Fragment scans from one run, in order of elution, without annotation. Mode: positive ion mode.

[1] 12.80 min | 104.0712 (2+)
58.066 5
68.050 3
69.034 28
86.061 27
87.045 100
104.071 9

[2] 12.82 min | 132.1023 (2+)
54.959 4
69.070 4
69.768 3
70.178 4
70.381 3
79.558 6
79.611 5
83.034 4
83.121 3
86.097 100
87.058 4
90.923 4
99.958 4
132.102 5
154.367 5
154.379 4

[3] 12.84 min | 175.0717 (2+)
60.057 7
61.041 10
69.034 6
70.066 5
72.081 2
76.275 2
79.504 2
84.045 2
87.056 3
89.035 6
97.029 7
101.035 2
114.055 5
114.092 11
115.087 4
158.056 2
158.144 2
175.071 100

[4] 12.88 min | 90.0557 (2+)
51.751 6
54.935 6
64.411 8
67.047 7
72.082 100
72.801 7
72.901 6
73.081 6
73.085 34
73.154 7
75.866 6
76.023 7
77.940 7
86.359 8
90.056 32
107.871 10

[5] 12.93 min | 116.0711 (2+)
54.127 1
70.066 100
75.481 2
77.943 1
78.794 1
78.799 1
78.825 1
78.845 1
82.335 1
82.348 1
82.368 1
86.114 1
86.120 1
86.139 1
86.149 1
104.230 1
107.879 1
116.071 27

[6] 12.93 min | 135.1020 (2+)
69.792 25
69.850 23
72.729 25
73.066 100
75.908 32
77.940 24
79.108 30
79.266 27
82.741 29
82.829 32
86.361 38
89.060 26
96.223 23
99.763 23
107.878 30
131.842 33
153.761 31
153.775 36

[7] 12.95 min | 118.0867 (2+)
55.055 31
56.050 10
72.082 100
72.748 4
72.789 4
75.868 5
75.875 4
75.891 5
77.943 4
79.229 4
82.732 4
82.762 4
82.769 4
82.788 4
86.631 5
100.076 13
101.060 23
118.086 15

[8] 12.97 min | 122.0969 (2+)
54.124 1
70.055 1
70.693 1
72.927 1
72.952 2
72.986 1
75.076 2
76.126 1
77.939 1
79.055 6
79.370 1
79.433 2
79.458 1
79.472 2
103.055 5
105.070 100
122.097 5
132.307 1

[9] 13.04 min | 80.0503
53.039 1
80.050 100

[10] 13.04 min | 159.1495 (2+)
64.412 1
70.066 4
71.050 5
71.761 1
72.082 46
78.225 1
86.359 1
100.077 6
142.123 100
159.149 48

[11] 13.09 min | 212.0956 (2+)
58.066 6
59.050 1
72.082 4
88.076 2
90.092 3
123.011 3
168.069 1
212.095 100

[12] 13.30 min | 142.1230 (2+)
71.050 10
72.082 9
73.111 3
76.253 2
76.302 3
79.604 3
79.625 2
79.656 5
79.662 2
83.235 3
83.241 2
87.007 3
87.067 3
88.076 6
91.163 2
100.076 12
107.874 2
142.123 100

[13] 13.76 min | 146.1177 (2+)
60.082 26
72.082 1
78.992 1
87.045 50
100.076 1
146.118 100

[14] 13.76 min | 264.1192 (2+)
70.682 1
73.029 1
78.506 1
78.561 1
78.567 1
82.043 1
82.051 1
82.092 1
82.155 1
85.867 1
85.959 1
86.349 1
90.056 16
94.242 1
98.933 1
132.077 75
218.542 1
264.119 100

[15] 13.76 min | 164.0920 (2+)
55.055 17
57.034 17
73.065 12
74.024 49
82.015 16
82.066 66
83.050 56
100.025 69
100.076 93
101.060 37
105.070 14
106.074 41
118.035 20
118.087 58
123.041 5
128.071 35
146.081 38
164.092 100

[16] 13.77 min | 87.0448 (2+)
58.930 4
64.408 3
70.038 5
74.963 3
74.979 3
75.001 4
78.247 3
78.256 3
78.264 3
78.342 3
81.780 3
81.863 3
87.045 100
93.919 3
93.926 3
93.976 3
96.215 3
103.543 3

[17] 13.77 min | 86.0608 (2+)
69.034 93
69.071 7
69.508 3
69.638 3
72.477 3
72.482 5
72.508 5
72.557 3
72.569 3
75.624 4
75.640 3
75.693 4
78.915 4
78.939 3
86.061 100
90.306 3
94.662 3
96.219 4

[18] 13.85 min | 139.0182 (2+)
56.966 100
58.929 20
59.987 17
70.121 19
70.240 18
73.158 19
73.185 19
73.195 17
79.667 18
79.681 22
79.698 24
79.703 23
83.264 18
87.008 22
87.113 22
96.215 23
121.774 24
154.536 18

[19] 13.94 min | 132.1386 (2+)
55.055 18
60.082 41
70.090 1
73.031 1
73.065 16
73.113 1
73.223 1
76.236 1
77.935 1
79.607 1
79.727 1
79.732 1
86.097 21
87.150 1
94.475 1
100.344 1
107.868 1
132.139 100

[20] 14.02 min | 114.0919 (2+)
68.050 1
69.071 6
70.132 1
73.037 1
73.087 2
73.131 1
76.180 1
76.211 1
76.228 1
79.055 6
79.583 1
83.156 1
83.163 1
86.356 1
93.551 1
96.081 5
114.092 100
121.774 1

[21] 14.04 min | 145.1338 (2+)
57.034 6
72.082 51
72.863 2
75.973 2
76.009 2
76.015 3
79.338 2
79.357 3
86.061 11
86.362 2
86.715 2
86.730 2
86.737 3
107.878 2
110.401 2
121.966 4
128.107 100
145.134 30

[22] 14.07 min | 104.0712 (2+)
57.035 1
58.066 12
68.050 2
69.034 22
70.075 1
70.094 1
72.969 1
73.025 2
73.030 1
76.107 1
76.137 2
76.167 2
83.089 1
86.061 31
86.361 2
87.045 100
95.386 1
104.071 11

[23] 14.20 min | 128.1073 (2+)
55.055 7
57.034 7
70.699 2
72.082 15
74.061 7
75.829 1
75.996 1
76.063 1
79.285 2
79.341 1
82.066 2
82.818 1
86.061 24
96.228 2
107.882 2
120.426 1
128.107 100
137.971 1

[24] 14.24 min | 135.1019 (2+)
58.933 39
73.066 100
73.197 22
77.939 27
79.540 21
79.578 23
79.605 28
79.630 25
79.648 23
79.703 22
83.214 21
83.233 26
86.962 23
95.521 21
96.219 22
105.273 22
107.712 21
154.539 21

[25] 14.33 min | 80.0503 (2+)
53.040 2
80.050 100

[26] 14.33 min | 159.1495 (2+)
57.034 3
69.071 6
70.691 2
72.082 15
72.695 2
74.061 2
75.600 3
75.806 2
79.140 3
79.145 2
86.061 7
86.097 78
100.076 8
107.873 2
131.649 2
142.123 69
153.556 2
159.149 100

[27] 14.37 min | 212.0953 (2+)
58.066 5
59.050 1
70.066 1
72.082 4
88.076 2
90.092 3
123.011 3
168.069 1
195.113 4
212.095 100

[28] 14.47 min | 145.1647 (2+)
57.035 4
72.082 43
74.061 2
86.061 10
128.107 100

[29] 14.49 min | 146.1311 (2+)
57.034 3
58.038 2
72.082 27
73.085 29
74.061 2
86.061 5
87.064 7
128.108 5
129.111 100

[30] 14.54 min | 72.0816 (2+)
55.055 2
69.401 1
69.617 1
69.637 1
72.082 100
75.694 1
77.938 1
78.842 1
79.022 1
86.360 1
86.377 1

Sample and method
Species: Homo sapiens
Acquired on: Thermo Q Exactive HF hybrid Orbitrap
Material: feces
Time: infancy
Clinical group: not peanut allergic (tolerant)
Sample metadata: chromatography: HILIC; SeQuant ZIC-pHILIC (150 x 2.1 mm,5um); allergic infant: Tolerant infant
Study: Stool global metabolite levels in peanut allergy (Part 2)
